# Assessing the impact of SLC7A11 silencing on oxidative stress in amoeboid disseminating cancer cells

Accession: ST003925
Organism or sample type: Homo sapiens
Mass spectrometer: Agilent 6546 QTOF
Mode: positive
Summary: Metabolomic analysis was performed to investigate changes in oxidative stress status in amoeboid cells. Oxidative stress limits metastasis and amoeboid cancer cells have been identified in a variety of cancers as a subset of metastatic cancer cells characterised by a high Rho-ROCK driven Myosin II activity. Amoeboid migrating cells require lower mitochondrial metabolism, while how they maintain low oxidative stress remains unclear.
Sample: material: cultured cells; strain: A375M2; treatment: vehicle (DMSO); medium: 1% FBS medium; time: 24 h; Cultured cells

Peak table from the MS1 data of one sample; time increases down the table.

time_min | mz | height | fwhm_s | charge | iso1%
8.32 | 909.224 | 1.0e4 | 8 | - | -
8.32 | 633.057 | 9.8e3 | 20 | - | -
8.32 | 531.165 | 9.4e3 | 4 | - | -
8.32 | 228.082 | 9.1e3 | 3 | - | -
8.32 | 329.075 | 7.3e3 | 17 | - | -
8.32 | 144.064 | 7.0e3 | 7 | - | -
8.32 | 1117.119 | 6.2e3 | 7 | - | -
8.32 | 1255.132 | 5.8e3 | 10 | - | -
8.32 | 725.169 | 5.5e3 | 18 | - | -
8.32 | 121.990 | 5.4e3 | 21 | - | -
8.34 | 396.257 | 2.7e4 | 7 | 1 | 29
8.34 | 477.098 | 2.5e4 | 5 | 1 | 19
8.34 | 823.006 | 1.3e4 | 6 | - | -
8.34 | 653.058 | 1.2e4 | 7 | - | -
8.34 | 257.054 | 9.2e3 | 5 | - | -
8.34 | 684.990 | 8.8e3 | 7 | - | -
8.34 | 844.991 | 7.8e3 | 5 | - | -
8.34 | 860.952 | 7.4e3 | 5 | - | -
8.34 | 925.186 | 6.3e3 | 19 | - | -
8.34 | 562.177 | 5.5e3 | 15 | - | -
8.36 | 669.025 | 1.4e4 | 5 | 1 | 29
8.36 | 844.980 | 7.2e3 | 10 | - | -
8.36 | 499.078 | 6.8e3 | 5 | - | -
8.36 | 675.040 | 6.7e3 | 5 | - | -
8.36 | 244.062 | 6.3e3 | 5 | - | -
8.36 | 493.064 | 6.2e3 | 5 | - | -
8.36 | 342.999 | 5.3e3 | 6 | - | -
8.39 | 102.924 | 3.1e4 | 17 | - | -
8.39 | 428.825 | 1.9e4 | 19 | - | -
8.39 | 397.302 | 1.2e4 | 5 | - | -
8.39 | 327.152 | 1.2e4 | 7 | - | -
8.39 | 117.930 | 1.0e4 | 16 | - | -
8.39 | 136.930 | 7.8e3 | 17 | - | -
8.39 | 100.111 | 5.4e3 | 10 | - | -
8.41 | 116.940 | 2.8e4 | 17 | - | -
8.41 | 469.360 | 2.5e4 | 6 | 1 | 30
8.41 | 235.117 | 2.3e4 | 10 | 1 | 17
8.41 | 123.116 | 2.3e4 | 15 | - | -
8.41 | 180.928 | 1.8e4 | 18 | - | -
8.41 | 209.126 | 1.2e4 | 14 | - | -
8.41 | 119.034 | 9.8e3 | 7 | - | -
8.41 | 286.199 | 7.4e3 | 5 | - | -
8.41 | 275.157 | 6.5e3 | 7 | - | -
8.41 | 126.935 | 6.1e3 | 16 | - | -
8.42 | 390.879 | 3.5e4 | 17 | - | -
8.42 | 236.898 | 3.4e4 | 18 | - | -
8.42 | 102.090 | 3.3e4 | 14 | - | -
8.42 | 768.530 | 2.6e4 | 5 | 1 | 49
8.42 | 848.767 | 1.2e4 | 8 | - | -
8.42 | 109.942 | 9.1e3 | 17 | - | -
8.42 | 229.153 | 8.7e3 | 9 | - | -
8.42 | 407.282 | 7.4e3 | 9 | - | -
8.42 | 728.087 | 6.0e3 | 6 | - | -
8.44 | 727.799 | 1.2e4 | 6 | - | -
8.44 | 286.173 | 9.1e3 | 13 | - | -
8.44 | 727.514 | 8.1e3 | 7 | - | -
8.44 | 376.891 | 5.8e3 | 20 | - | -
8.44 | 529.380 | 5.3e3 | 9 | - | -
8.46 | 144.101 | 2.7e4 | 10 | - | -
8.46 | 727.659 | 1.4e4 | 6 | - | -
8.46 | 453.278 | 8.9e3 | 6 | - | -
8.46 | 848.599 | 8.1e3 | 9 | 3 | 150
8.46 | 848.587 | 7.1e3 | 7 | 2 | 121
8.46 | 230.888 | 5.6e3 | 18 | - | -
8.46 | 410.815 | 5.4e3 | 17 | - | -
8.47 | 140.949 | 9.3e3 | 19 | - | -
8.47 | 102.942 | 5.9e3 | 17 | - | -
8.49 | 302.193 | 3.5e4 | 8 | 1 | 20
8.49 | 176.970 | 3.3e4 | 18 | - | -
8.49 | 724.505 | 2.3e4 | 5 | 1 | 44
8.49 | 709.787 | 1.8e4 | 4 | - | -
8.49 | 198.939 | 1.7e4 | 20 | - | -
8.49 | 578.361 | 1.6e4 | 8 | 1 | 41
8.49 | 397.216 | 1.1e4 | 9 | 1 | 18
8.49 | 156.064 | 1.0e4 | 17 | - | -
8.49 | 295.091 | 7.5e3 | 8 | - | -
8.49 | 336.565 | 7.4e3 | 10 | - | -
8.49 | 450.807 | 6.7e3 | 17 | - | -
8.49 | 239.965 | 6.2e3 | 19 | - | -
8.49 | 857.242 | 6.2e3 | 5 | - | -
8.49 | 306.188 | 5.6e3 | 6 | - | -
8.49 | 545.945 | 5.5e3 | 17 | - | -
8.51 | 504.344 | 3.0e4 | 10 | 2 | 64
8.51 | 255.095 | 2.8e4 | 17 | 1 | 14
8.51 | 828.082 | 2.7e4 | 6 | 3 | 86
8.51 | 710.073 | 2.6e4 | 5 | - | -
8.51 | 709.930 | 2.6e4 | 5 | - | -
8.51 | 827.915 | 2.1e4 | 6 | 3 | 127
8.51 | 710.216 | 1.8e4 | 6 | - | -
8.51 | 335.241 | 1.4e4 | 5 | - | -
8.51 | 710.359 | 1.3e4 | 5 | - | -
8.51 | 993.498 | 1.1e4 | 6 | - | -
8.51 | 275.108 | 1.1e4 | 6 | - | -
8.51 | 181.095 | 1.1e4 | 21 | - | -
8.51 | 827.749 | 9.6e3 | 4 | - | -
8.51 | 993.698 | 8.5e3 | 6 | - | -
8.51 | 374.902 | 8.4e3 | 17 | - | -
8.51 | 993.295 | 8.4e3 | 5 | - | -
8.51 | 541.343 | 7.6e3 | 6 | - | -
8.51 | 506.951 | 6.9e3 | 16 | - | -
8.51 | 834.570 | 6.7e3 | 5 | - | -
8.51 | 709.645 | 6.7e3 | 6 | - | -
8.51 | 302.889 | 6.4e3 | 18 | - | -
8.51 | 857.411 | 6.2e3 | 4 | - | -
8.51 | 994.099 | 5.4e3 | 6 | - | -
8.52 | 293.042 | 2.1e4 | 16 | 1 | 14
8.52 | 469.004 | 1.5e4 | 17 | - | -
8.52 | 197.127 | 9.3e3 | 9 | - | -
8.52 | 246.932 | 8.0e3 | 19 | - | -
8.52 | 588.822 | 6.2e3 | 49 | - | -
8.52 | 372.868 | 6.0e3 | 17 | - | -
8.52 | 200.927 | 5.7e3 | 19 | - | -
8.54 | 438.267 | 1.5e4 | 5 | 1 | 24
8.54 | 460.249 | 1.0e4 | 6 | - | -
8.54 | 490.984 | 7.9e3 | 15 | - | -
8.54 | 869.440 | 6.1e3 | 7 | 3 | 110
8.54 | 745.808 | 6.1e3 | 8 | - | -
8.54 | 745.669 | 5.9e3 | 7 | - | -
8.54 | 158.968 | 5.9e3 | 13 | - | -
8.56 | 868.546 | 3.2e4 | 6 | 1 | 57
8.56 | 434.777 | 3.2e4 | 5 | 2 | 49
8.56 | 351.241 | 2.6e4 | 13 | 3 | 65
8.56 | 249.155 | 1.8e4 | 6 | 1 | 23
8.56 | 202.105 | 1.4e4 | 16 | - | -
8.56 | 548.370 | 1.2e4 | 7 | 2 | 61
8.56 | 565.311 | 1.1e4 | 10 | 1 | 30
8.56 | 237.082 | 1.1e4 | 5 | - | -
8.56 | 869.606 | 9.9e3 | 6 | 3 | 89
8.56 | 218.888 | 9.7e3 | 23 | - | -
8.56 | 334.725 | 8.8e3 | 9 | 2 | 40
8.56 | 258.880 | 7.7e3 | 21 | - | -
8.56 | 566.841 | 6.3e3 | 28 | - | -
8.56 | 113.070 | 6.3e3 | 5 | - | -
8.56 | 282.891 | 6.0e3 | 17 | - | -
8.56 | 745.659 | 5.6e3 | 3 | - | -
8.57 | 445.633 | 2.4e4 | 5 | 3 | 94
8.57 | 406.782 | 1.5e4 | 5 | - | -
8.57 | 298.868 | 1.4e4 | 17 | - | -
8.57 | 376.772 | 1.4e4 | 5 | - | -
8.57 | 196.915 | 1.2e4 | 16 | - | -
8.57 | 193.137 | 9.0e3 | 7 | - | -
8.57 | 340.742 | 7.0e3 | 4 | - | -
8.57 | 320.849 | 5.7e3 | 17 | - | -
8.57 | 869.617 | 5.7e3 | 5 | 3 | 87
8.59 | 295.126 | 1.6e4 | 4 | - | -
8.59 | 218.938 | 9.3e3 | 19 | - | -
8.59 | 849.597 | 5.5e3 | 6 | - | -
8.59 | 336.899 | 5.3e3 | 8 | - | -
8.61 | 133.075 | 2.3e4 | 5 | - | -
8.61 | 848.922 | 1.9e4 | 7 | 2 | 53
8.61 | 706.506 | 1.8e4 | 6 | - | -
8.61 | 848.757 | 1.6e4 | 5 | 3 | 116
8.61 | 1051.707 | 1.4e4 | 15 | 1 | 61
8.61 | 727.794 | 1.3e4 | 5 | - | -
8.61 | 849.259 | 1.3e4 | 6 | - | -
8.61 | 618.195 | 1.2e4 | 4 | - | -
8.61 | 727.937 | 1.1e4 | 5 | - | -
8.61 | 1007.678 | 1.1e4 | 6 | 1 | 67
8.61 | 1334.883 | 1.0e4 | 5 | 1 | 75
8.61 | 728.081 | 9.9e3 | 6 | - | -
8.61 | 912.571 | 9.3e3 | 5 | 1 | 78
8.61 | 752.535 | 8.6e3 | 4 | - | -
8.61 | 727.652 | 8.3e3 | 10 | - | -
8.61 | 1018.899 | 6.5e3 | 7 | - | -
8.61 | 1018.296 | 6.2e3 | 6 | 1 | 59
8.61 | 830.244 | 6.1e3 | 6 | - | -
8.61 | 1022.902 | 5.8e3 | 5 | 1 | 83
8.61 | 855.249 | 5.3e3 | 4 | - | -
8.61 | 1018.918 | 5.3e3 | 6 | - | -
8.62 | 706.364 | 3.4e4 | 4 | - | -
8.62 | 988.505 | 3.4e4 | 5 | - | -
8.62 | 987.904 | 3.4e4 | 5 | 1 | 41
8.62 | 823.254 | 2.1e4 | 4 | - | -
8.62 | 988.704 | 1.9e4 | 5 | - | -
8.62 | 852.912 | 1.3e4 | 4 | - | -
8.62 | 706.651 | 1.1e4 | 4 | - | -
8.62 | 705.792 | 1.1e4 | 4 | 1 | 52
8.62 | 987.700 | 1.1e4 | 4 | - | -
8.62 | 617.945 | 9.9e3 | 4 | - | -
8.62 | 1023.498 | 9.3e3 | 4 | - | -
8.62 | 1234.882 | 9.1e3 | 4 | 2 | 85
8.62 | 1023.091 | 8.9e3 | 4 | - | -
8.62 | 852.751 | 8.7e3 | 4 | 3 | 117
8.62 | 1018.498 | 8.5e3 | 5 | - | -
8.62 | 1023.301 | 8.0e3 | 4 | - | -
8.62 | 1030.888 | 7.2e3 | 4 | - | -
8.62 | 1018.703 | 6.1e3 | 7 | - | -
8.64 | 1018.510 | 1.2e4 | 6 | - | -
8.64 | 995.694 | 8.6e3 | 5 | - | -
8.64 | 1023.103 | 7.1e3 | 5 | - | -
8.64 | 1234.630 | 6.5e3 | 4 | 2 | 138
8.64 | 996.096 | 6.0e3 | 5 | - | -
8.66 | 166.016 | 1.7e4 | 14 | - | -
8.66 | 450.114 | 1.4e4 | 7 | 1 | 44
8.66 | 246.024 | 1.2e4 | 14 | - | -
8.66 | 988.520 | 9.3e3 | 7 | - | -
8.66 | 409.941 | 8.1e3 | 14 | - | -
8.66 | 110.974 | 7.4e3 | 19 | - | -
8.66 | 138.021 | 7.3e3 | 17 | - | -
8.66 | 455.940 | 6.9e3 | 17 | - | -
